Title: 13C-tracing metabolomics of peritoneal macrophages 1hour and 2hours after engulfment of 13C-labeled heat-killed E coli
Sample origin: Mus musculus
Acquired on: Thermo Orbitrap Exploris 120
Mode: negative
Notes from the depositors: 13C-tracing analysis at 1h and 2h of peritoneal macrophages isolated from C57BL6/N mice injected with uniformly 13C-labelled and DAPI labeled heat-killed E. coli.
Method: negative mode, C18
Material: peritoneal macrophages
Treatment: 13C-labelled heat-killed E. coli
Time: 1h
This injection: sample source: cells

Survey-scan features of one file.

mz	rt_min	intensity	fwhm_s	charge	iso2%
451.087	1.95	2.0e5	2	-	-
152.035	1.95	1.2e5	4	-	-
306.991	1.95	7.7e4	2	-	-
97.066	1.95	7.5e4	2	-	-
343.071	1.95	7.4e4	8	-	-
869.676	1.95	5.9e4	2	-	-
367.269	1.95	5.6e4	2	-	-
369.127	1.95	5.7e5	2	1	30
623.345	1.95	4.8e5	1	-	-
877.371	1.95	4.1e5	2	1	-
645.327	1.95	3.5e5	1	1	-
719.441	1.95	3.3e5	2	1	-
695.351	1.95	2.9e5	2	-	-
396.147	1.95	1.7e5	2	-	-
344.174	1.95	9.0e4	4	-	-
371.226	1.95	8.7e4	6	-	-
499.126	1.95	7.1e4	4	-	-
271.148	1.95	7.0e4	5	-	-
236.105	1.96	4.9e5	1	-	-
165.056	1.96	2.2e5	1	-	-
371.084	1.96	1.7e5	7	-	-
211.134	1.96	1.6e5	2	-	-
356.172	1.96	1.4e5	1	-	-
426.187	1.96	1.2e5	5	-	-
392.317	1.96	1.1e5	4	-	-
112.999	1.96	1.0e5	81	-	-
835.534	1.96	9.6e4	2	-	-
361.163	1.96	9.1e4	1	-	-
409.100	1.96	9.0e4	1	-	-
214.859	1.96	8.5e4	2	-	-
611.329	1.96	7.4e4	2	-	-
373.135	1.96	6.6e4	2	-	-
85.029	1.96	6.5e4	3	-	-
305.216	1.96	5.7e5	2	1	-
329.153	1.96	4.5e5	2	1	31
270.208	1.96	4.4e5	2	-	-
221.155	1.96	3.8e5	2	1	-
343.212	1.96	3.4e5	2	1	-
405.268	1.96	3.1e5	13	-	-
118.927	1.96	2.3e5	7	-	-
284.223	1.96	2.2e5	2	-	-
217.854	1.96	1.6e5	4	-	-
269.176	1.96	1.4e5	5	-	-
220.147	1.96	1.2e5	2	-	-
241.108	1.96	9.7e4	2	-	-
503.163	1.96	8.2e4	2	-	-
583.381	1.96	4.1e5	6	1	-
330.292	1.96	1.9e5	9	-	-
291.160	1.96	1.5e5	3	-	-
121.016	1.96	9.2e4	14	-	-
331.249	1.96	8.8e4	4	-	-
163.080	1.96	8.0e4	6	-	-
208.984	1.96	7.9e4	3	-	-
269.212	1.96	7.6e4	2	-	-
125.900	1.96	7.2e4	10	-	-
215.092	1.96	5.8e4	2	-	-
430.181	1.97	1.6e5	6	-	-
637.360	1.97	1.5e5	2	-	-
332.174	1.97	1.4e5	2	2	-
287.186	1.97	1.4e5	5	-	-
93.824	1.97	8.2e4	2	-	-
305.082	1.97	8.1e4	1	-	-
199.170	1.97	7.7e4	4	-	-
393.172	1.97	4.9e5	3	1	-
335.190	1.97	4.2e5	1	-	-
407.187	1.97	3.1e5	3	-	-
337.185	1.97	2.3e5	2	-	-
81.296	1.97	1.5e5	1	-	-
257.133	1.97	1.5e5	9	-	-
385.140	1.97	1.4e5	2	-	-
659.342	1.97	1.3e5	1	-	-
465.102	1.97	1.2e5	2	-	-
312.117	1.97	9.2e4	8	-	-
359.171	1.97	7.6e4	2	-	-
733.457	1.98	3.8e5	2	1	-
651.376	1.98	3.1e5	2	-	-
387.287	1.98	2.8e5	2	-	-
652.380	1.98	2.2e5	1	-	-
673.358	1.98	2.0e5	1	-	-
963.407	1.98	1.7e5	2	-	-
410.162	1.98	1.4e5	2	-	-
327.218	1.98	1.2e5	9	-	-
134.897	1.98	1.2e5	4	-	-
387.239	1.98	1.1e5	2	-	-
136.893	1.98	9.9e4	4	-	-
177.095	1.98	9.3e4	7	-	-
373.187	1.98	7.7e4	3	-	-
323.190	1.98	4.7e5	1	-	-
383.143	1.98	3.7e5	2	-	-
709.366	1.98	2.2e5	2	1	-
358.122	1.98	1.6e5	3	-	-
345.192	1.98	1.0e5	4	-	-
159.939	1.98	9.5e4	17	-	-
377.258	1.98	8.8e4	2	-	-
858.679	1.98	8.1e4	4	-	-
444.142	1.99	2.5e5	12	-	-
431.177	1.99	1.1e5	6	-	-
485.279	1.99	4.6e5	1	-	-
303.200	1.99	2.1e5	1	-	-
558.333	1.99	2.1e5	10	-	-
297.047	1.99	1.8e5	2	-	-
251.114	1.99	1.3e5	8	-	-
919.459	1.99	1.3e5	3	-	-
93.824	1.99	1.0e5	2	-	-
813.548	1.99	7.8e4	2	-	-
97.328	2.00	1.9e5	4	-	-
237.150	2.00	1.8e5	4	-	-
529.305	2.00	1.3e5	2	-	-
911.962	2.00	1.1e5	3	2	-
160.936	2.00	2.2e5	13	-	-
215.051	2.00	1.8e5	2	-	-
289.054	2.00	1.5e5	1	-	-
147.019	2.00	6.6e4	3	-	-
599.320	2.01	6.2e5	1	1	-
271.192	2.01	3.2e5	2	-	-
449.312	2.01	1.9e5	2	-	-
403.195	2.01	1.5e5	1	-	-
521.119	2.01	8.6e4	3	-	-
904.467	2.01	8.5e4	3	-	-
399.155	2.01	8.4e4	1	-	-
155.866	2.01	8.2e4	3	-	-
305.067	2.01	5.3e5	3	-	-
341.044	2.01	4.5e5	3	-	-
473.403	2.01	3.8e5	2	1	-
397.158	2.01	2.7e5	2	-	-
439.125	2.01	2.5e5	2	-	-
747.472	2.01	2.4e5	2	1	-
343.041	2.01	2.0e5	3	-	-
93.021	2.01	1.7e5	29	-	-
524.299	2.01	1.6e5	2	-	-
161.022	2.01	1.6e5	9	-	-
911.461	2.01	1.3e5	5	1	-
723.382	2.01	1.2e5	2	-	-
155.108	2.01	1.2e5	6	-	-
425.071	2.01	8.7e4	8	-	-
559.337	2.01	6.2e4	2	-	-
813.584	2.01	6.1e4	2	-	-
299.186	2.01	1.9e5	4	-	-
762.529	2.01	1.0e5	4	-	-
112.999	2.01	9.7e4	4	-	-
390.329	2.01	9.6e4	2	-	-
390.295	2.01	7.3e4	2	-	-
305.176	2.02	3.0e5	4	-	-
185.155	2.02	1.8e5	2	-	-
526.203	2.02	1.3e5	15	-	-
826.560	2.02	1.0e5	4	-	-
958.011	2.02	9.6e4	1	-	-
763.590	2.02	9.2e4	1	-	-
588.343	2.02	7.1e4	2	-	-
353.215	2.02	3.6e5	2	-	-
499.126	2.02	1.0e5	3	-	-
391.198	2.02	6.3e4	2	-	-
417.211	2.03	5.9e5	2	-	-
229.145	2.03	2.8e5	1	-	-
585.328	2.03	1.0e5	1	-	-
389.255	2.03	8.6e4	2	-	-
497.129	2.03	1.8e5	11	-	-
93.824	2.03	1.3e5	2	-	-
169.087	2.03	9.3e4	3	-	-
790.596	2.03	7.8e4	1	-	-
321.211	2.04	5.8e5	1	-	-
351.221	2.04	4.0e5	2	-	-
778.560	2.04	2.3e5	15	1	-
958.516	2.04	2.2e5	3	-	-
820.967	2.04	2.1e5	8	-	-
389.335	2.04	1.7e5	4	-	-
242.056	2.04	1.3e5	1	-	-
286.211	2.04	1.3e5	4	-	-
813.472	2.04	1.3e5	2	-	-
503.108	2.04	1.1e5	4	-	-
445.186	2.04	4.4e5	1	-	-
283.192	2.04	2.6e5	2	-	-
395.239	2.04	2.2e5	3	-	-
359.120	2.04	1.8e5	13	-	-
812.581	2.04	1.4e5	3	-	-
805.579	2.04	1.3e5	5	-	-
330.265	2.05	4.3e5	2	-	-
919.458	2.05	1.5e5	1	2	-
384.174	2.05	1.5e5	9	-	-
285.171	2.05	1.3e5	6	-	-
228.991	2.05	1.2e5	11	-	-
513.310	2.05	2.1e5	2	-	-
389.283	2.05	1.6e5	4	-	-
903.464	2.05	1.5e5	1	2	-
940.965	2.05	1.1e5	1	-	-
831.594	2.05	8.7e4	5	-	-
368.164	2.05	7.6e4	3	-	-
347.094	2.05	5.3e5	9	-	-
803.564	2.05	3.7e5	10	-	-
852.612	2.05	2.6e5	18	1	29
959.019	2.05	2.0e5	4	-	-
312.117	2.05	1.5e5	3	-	-
854.591	2.05	1.5e5	12	1	-
513.238	2.05	1.2e5	6	-	-
74.007	2.05	1.2e5	1	-	-
94.925	2.05	1.1e5	3	-	-
285.065	2.05	1.1e5	4	-	-
100.934	2.05	8.4e4	2	-	-
489.278	2.06	5.8e5	3	1	-
195.139	2.06	3.3e5	2	-	-
395.246	2.06	2.3e5	2	-	-
829.578	2.06	2.0e5	19	-	-
341.092	2.06	1.8e5	6	-	-
827.600	2.06	1.3e5	8	-	-
858.678	2.06	7.7e4	2	-	-
375.277	2.06	3.7e5	9	-	-
445.138	2.06	1.4e5	9	-	-
187.098	2.06	1.2e5	5	-	-
752.553	2.06	9.8e4	4	-	-
738.540	2.06	9.1e4	7	-	-
369.158	2.06	6.6e4	2	-	-
843.595	2.07	4.7e5	17	-	-
403.252	2.07	2.1e5	12	-	-
439.273	2.07	1.9e5	2	-	-
358.127	2.07	1.6e5	4	-	-
523.216	2.07	1.5e5	3	-	-
421.263	2.07	1.5e5	9	-	-
838.596	2.07	1.1e5	10	-	-
251.060	2.07	1.1e5	3	-	-
842.981	2.07	8.4e4	4	-	-
408.268	2.07	3.4e5	7	-	-
223.134	2.07	3.0e5	2	-	-
169.123	2.07	2.9e5	3	-	-
959.522	2.07	1.7e5	7	-	-
857.675	2.07	1.6e5	9	-	-
761.517	2.07	1.1e5	6	-	-
506.137	2.07	9.6e4	3	-	-
134.897	2.07	9.1e4	3	-	-
747.566	2.08	3.7e5	12	-	-
389.285	2.08	3.1e5	11	-	-
299.081	2.08	1.7e5	11	-	-
824.581	2.08	1.5e5	5	-	-
375.272	2.08	1.4e5	9	-	-
847.646	2.08	1.4e5	3	-	-
747.517	2.08	1.2e5	6	-	-
598.371	2.08	9.8e4	4	-	-
311.117	2.08	6.2e5	14	-	-
828.576	2.08	3.7e5	15	-	-
299.223	2.08	3.4e5	2	-	-
83.025	2.08	3.2e5	2	-	-
371.244	2.08	2.8e5	2	-	-
819.959	2.08	1.5e5	2	-	-
457.258	2.08	1.3e5	3	-	-
335.223	2.08	1.3e5	2	-	-
795.923	2.08	1.2e5	5	-	-
794.548	2.08	1.2e5	5	-	-
491.359	2.08	1.2e5	2	-	-
381.240	2.08	8.8e4	3	-	-
241.181	2.09	4.7e5	6	-	-
762.585	2.09	4.4e5	18	-	-
391.253	2.09	4.0e5	2	-	-
342.173	2.09	2.7e5	6	-	-
349.091	2.09	2.4e5	6	-	-
207.139	2.09	2.2e5	2	-	-
830.590	2.09	2.1e5	5	-	-
845.610	2.09	1.9e5	19	-	-
804.612	2.09	1.7e5	9	-	-
355.107	2.09	1.7e5	12	-	-
841.579	2.09	1.6e5	8	-	-
866.591	2.09	1.6e5	8	-	-
869.610	2.09	1.6e5	8	-	-
845.675	2.09	1.6e5	8	-	-
325.079	2.09	1.4e5	2	-	-
966.514	2.09	1.3e5	4	-	-
341.251	2.09	1.2e5	2	-	-
515.235	2.09	9.9e4	3	-	-
353.207	2.09	4.9e5	7	-	-
367.168	2.09	2.2e5	3	-	-
93.824	2.09	2.0e5	6	-	-
390.329	2.09	1.8e5	5	-	-
778.597	2.09	1.1e5	10	-	-
808.514	2.09	1.1e5	2	-	-
239.094	2.09	7.7e4	2	-	-
565.396	2.10	2.2e5	1	-	-
429.214	2.10	1.8e5	8	-	-
373.135	2.10	1.6e5	7	-	-
225.111	2.10	1.5e5	2	-	-
541.305	2.10	1.4e5	2	-	-
379.234	2.10	9.0e4	2	-	-
379.197	2.10	8.0e4	3	-	-
357.247	2.10	3.0e5	12	-	-
571.327	2.10	2.8e5	1	-	-
419.283	2.10	2.5e5	18	-	-
393.312	2.10	1.8e5	4	-	-
389.237	2.10	1.3e5	10	-	-
612.387	2.10	1.1e5	2	-	-
112.015	2.10	8.8e4	3	-	-
698.513	2.10	7.3e4	2	-	-
631.516	2.10	2.4e5	2	1	-
385.171	2.10	1.7e5	14	-	-
772.529	2.10	1.6e5	11	-	-
613.400	2.10	1.3e5	4	-	-
397.236	2.10	8.8e4	3	-	-
734.497	2.10	8.3e4	2	-	-
585.492	2.11	2.9e5	2	-	-
561.401	2.11	2.4e5	2	-	-
384.176	2.11	2.2e5	4	-	-
134.897	2.11	2.1e5	2	-	-
372.139	2.11	2.0e5	5	-	-
726.545	2.11	1.1e5	4	-	-
499.419	2.11	9.2e4	2	-	-
138.890	2.11	9.0e4	2	-	-
167.144	2.11	3.3e5	1	-	-
826.597	2.11	2.5e5	11	-	-
765.913	2.11	2.0e5	6	2	-
294.100	2.11	1.8e5	1	-	-
837.548	2.11	1.4e5	4	-	-
795.573	2.11	1.2e5	7	-	-
433.336	2.11	1.1e5	1	-	-
519.378	2.11	7.7e4	1	-	-
840.576	2.12	2.7e5	3	-	-
723.516	2.12	2.2e5	7	-	-
384.177	2.12	1.7e5	4	-	-
389.255	2.12	1.6e5	6	-	-
455.277	2.12	1.5e5	9	-	-
523.295	2.12	1.4e5	3	-	-
80.917	2.12	6.1e5	16	-	-
253.181	2.12	1.6e5	5	-	-
242.176	2.12	1.0e5	2	-	-
429.333	2.13	3.1e5	2	-	-
864.576	2.13	2.1e5	8	-	-
447.245	2.13	1.2e5	2	-	-
763.589	2.13	1.1e5	4	-	-
335.223	2.13	8.5e4	2	-	-
194.082	2.13	3.5e5	1	-	-
375.281	2.13	3.3e5	3	-	-
524.278	2.13	2.2e5	3	-	-
748.569	2.13	1.7e5	14	-	-
66.010	2.13	1.5e5	5	-	-
427.201	2.13	1.3e5	6	-	-
389.263	2.13	1.3e5	5	-	-
515.282	2.13	1.3e5	2	-	-
219.088	2.13	1.3e5	5	-	-
248.080	2.13	1.3e5	3	-	-
289.165	2.13	1.1e5	2	-	-
762.528	2.13	9.0e4	1	-	-
407.283	2.14	1.8e5	7	-	-
486.274	2.14	1.2e5	2	-	-
187.098	2.14	1.0e5	3	-	-
612.331	2.14	9.8e4	4	-	-
452.294	2.14	2.1e5	14	-	-
345.168	2.14	1.7e5	6	-	-
147.959	2.14	1.5e5	9	-	-
185.155	2.14	1.3e5	4	-	-
199.170	2.14	1.1e5	7	-	-
412.172	2.14	3.9e5	7	1	-
390.329	2.14	2.7e5	4	-	-
361.242	2.14	2.3e5	3	-	-
309.207	2.14	1.7e5	2	-	-
399.252	2.14	1.5e5	6	-	-
132.868	2.14	1.2e5	2	-	-
404.328	2.14	1.1e5	1	-	-
112.999	2.14	1.0e5	3	-	-
500.279	2.15	5.1e5	2	1	-
253.145	2.15	2.6e5	2	-	-
413.197	2.15	2.2e5	2	-	-
421.299	2.15	1.9e5	9	-	-
93.824	2.15	1.8e5	2	-	-
359.263	2.15	1.6e5	8	-	-
228.991	2.15	1.1e5	3	-	-
818.592	2.15	4.8e5	22	1	-
343.267	2.15	3.3e5	13	-	-
422.150	2.15	3.3e5	17	-	-
378.250	2.15	2.8e5	1	-	-
339.179	2.15	2.1e5	2	-	-
115.040	2.15	1.8e5	8	-	-
325.133	2.15	1.5e5	8	-	-
439.183	2.15	1.4e5	7	-	-
619.479	2.15	1.3e5	2	-	-
517.261	2.15	1.1e5	3	-	-
76.300	2.15	1.1e5	4	-	-
83.050	2.16	5.6e5	1	-	-
412.170	2.16	4.6e5	10	-	-
127.040	2.16	4.1e5	2	-	-
488.895	2.16	2.9e5	2	-	-
464.851	2.16	2.5e5	2	-	-
311.223	2.16	2.3e5	6	-	-
738.541	2.16	2.2e5	4	-	-
65.275	2.16	2.1e5	2	-	-
486.898	2.16	2.1e5	2	-	-
525.311	2.16	1.9e5	3	-	-
623.347	2.16	1.8e5	1	-	-
835.533	2.16	1.7e5	7	-	-
468.234	2.16	1.5e5	9	-	-
522.222	2.16	1.5e5	5	-	-
353.163	2.16	1.3e5	1	-	-
243.197	2.16	5.1e5	2	-	-
426.876	2.16	3.9e5	2	-	-
318.905	2.16	3.3e5	2	-	-
466.848	2.16	3.2e5	2	-	-
731.569	2.16	2.4e5	2	-	-
316.908	2.16	2.2e5	2	-	-
385.154	2.16	2.0e5	6	-	-
773.633	2.16	1.1e5	2	-	-
225.150	2.17	5.5e5	3	-	-
375.257	2.17	3.2e5	8	-	-
339.236	2.17	2.7e5	15	-	-
490.892	2.17	2.1e5	2	-	-
587.239	2.17	1.7e5	3	-	-
406.307	2.17	1.5e5	11	-	-
